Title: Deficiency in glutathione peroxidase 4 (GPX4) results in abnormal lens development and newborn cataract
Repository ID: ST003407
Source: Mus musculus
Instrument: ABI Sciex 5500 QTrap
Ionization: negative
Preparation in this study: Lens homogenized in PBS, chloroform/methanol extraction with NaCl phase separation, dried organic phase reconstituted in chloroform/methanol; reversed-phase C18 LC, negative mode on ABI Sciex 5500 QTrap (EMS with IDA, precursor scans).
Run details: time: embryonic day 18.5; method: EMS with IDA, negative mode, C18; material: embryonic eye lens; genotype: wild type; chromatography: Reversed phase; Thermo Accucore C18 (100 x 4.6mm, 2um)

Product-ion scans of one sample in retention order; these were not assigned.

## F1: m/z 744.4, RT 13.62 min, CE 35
254.6 (69), 280.6 (100), 283.1 (5), 472.9 (5), 479.7 (14), 505.9 (5), 744.2 (42)

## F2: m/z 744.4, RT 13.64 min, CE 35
254.6 (98), 280.6 (100), 282.8 (16), 351.4 (4), 494.4 (8), 505.5 (10)

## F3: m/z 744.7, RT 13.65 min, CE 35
254.5 (65), 280.7 (100), 282.4 (13), 410.7 (8), 458.4 (8), 479.8 (12), 724.7 (8)

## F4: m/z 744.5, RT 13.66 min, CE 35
254.7 (38), 280.6 (100), 282.3 (9), 479.7 (12), 504.2 (5), 505.8 (8), 744.3 (23)

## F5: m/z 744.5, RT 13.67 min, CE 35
254.5 (90), 255.1 (10), 280.6 (100), 282.6 (38)

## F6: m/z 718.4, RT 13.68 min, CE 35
254.7 (100), 255.9 (7), 461.8 (7), 479.7 (23), 718.2 (21)

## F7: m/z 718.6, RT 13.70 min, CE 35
254.7 (100), 255.7 (12), 364.3 (9), 392.2 (17), 468.5 (7), 474.6 (10), 491.0 (4), 526.7 (10)

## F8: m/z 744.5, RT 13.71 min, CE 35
254.7 (76), 280.5 (100), 282.6 (6)

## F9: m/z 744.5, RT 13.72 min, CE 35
254.5 (68), 280.7 (100), 281.5 (16), 414.3 (27), 462.0 (8), 479.8 (29), 506.0 (19), 744.3 (60)

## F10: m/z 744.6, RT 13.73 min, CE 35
253.9 (10), 254.6 (97), 280.7 (100), 282.7 (9), 461.5 (7), 479.8 (49), 494.7 (6), 505.9 (8), 598.0 (8), 744.7 (19)

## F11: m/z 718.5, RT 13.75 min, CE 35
254.6 (100), 479.7 (10)

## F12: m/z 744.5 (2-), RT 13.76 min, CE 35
254.7 (76), 280.7 (100), 352.6 (5), 461.9 (11), 479.6 (11), 505.8 (48), 584.4 (6), 744.2 (82)

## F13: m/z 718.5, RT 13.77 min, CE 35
254.6 (100), 297.1 (4), 479.8 (20), 718.2 (15)

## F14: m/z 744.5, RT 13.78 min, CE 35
254.7 (71), 255.4 (5), 280.6 (100), 282.9 (10), 403.3 (11), 479.7 (10), 500.4 (17), 506.0 (28), 548.5 (10), 744.1 (23)

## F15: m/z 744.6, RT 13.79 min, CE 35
254.6 (100), 280.7 (67), 282.6 (36), 308.9 (10), 324.2 (16), 479.7 (18), 505.8 (15)

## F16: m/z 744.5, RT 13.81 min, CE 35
254.6 (32), 255.3 (11), 280.1 (9), 280.6 (100), 281.4 (13), 282.5 (38), 352.5 (9), 412.3 (11), 418.2 (6), 461.5 (30)

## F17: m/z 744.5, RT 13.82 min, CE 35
254.7 (100), 280.6 (80), 281.6 (33), 282.7 (23), 398.6 (6), 402.4 (9), 479.8 (19), 744.2 (26)

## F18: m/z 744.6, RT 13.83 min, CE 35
254.5 (72), 280.5 (100), 282.9 (14), 308.6 (22), 312.8 (8), 324.5 (6), 426.6 (8), 429.3 (22), 450.3 (10), 470.4 (8)

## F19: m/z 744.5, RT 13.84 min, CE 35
254.7 (44), 280.8 (100), 281.9 (10), 282.9 (6), 402.5 (6), 479.8 (61), 505.7 (5), 744.2 (49)

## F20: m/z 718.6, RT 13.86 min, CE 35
254.0 (7), 254.7 (100), 255.7 (6), 350.4 (8), 378.5 (8), 436.2 (6), 438.3 (10), 470.4 (7), 498.5 (6)

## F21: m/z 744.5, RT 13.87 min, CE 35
254.5 (62), 280.5 (100), 281.6 (13), 282.6 (17), 479.7 (33), 494.5 (4), 505.9 (9), 744.2 (13)

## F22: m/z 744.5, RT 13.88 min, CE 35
254.6 (86), 280.6 (100), 281.8 (6), 282.6 (9), 340.1 (5), 429.2 (4), 645.0 (6)

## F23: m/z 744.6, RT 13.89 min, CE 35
254.6 (80), 255.5 (6), 280.6 (100), 282.7 (6), 414.2 (7), 479.8 (8), 505.8 (10), 604.6 (6), 744.3 (16)

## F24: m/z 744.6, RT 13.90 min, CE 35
254.5 (76), 280.7 (100), 342.5 (7), 346.2 (24), 412.8 (10), 420.4 (6), 447.4 (7), 452.2 (7)

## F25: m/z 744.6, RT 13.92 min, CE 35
254.5 (12), 254.9 (32), 258.3 (4), 280.5 (100), 302.3 (14), 392.5 (8), 434.1 (11)

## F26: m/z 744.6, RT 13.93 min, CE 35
254.6 (38), 280.6 (100), 282.6 (6), 406.4 (4), 476.5 (4), 604.6 (4)

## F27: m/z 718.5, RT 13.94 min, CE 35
254.6 (100), 479.8 (8), 718.1 (13)

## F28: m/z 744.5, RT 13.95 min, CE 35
254.7 (98), 280.8 (100), 281.9 (19), 282.6 (10), 479.8 (11), 505.9 (5), 744.3 (42)

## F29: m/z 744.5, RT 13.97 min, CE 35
254.5 (33), 255.1 (12), 280.5 (100), 281.6 (7), 282.5 (26), 308.5 (8), 479.7 (20), 505.8 (6), 561.8 (4), 744.3 (15)

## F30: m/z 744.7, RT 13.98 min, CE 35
254.6 (100), 280.7 (56), 282.6 (10)
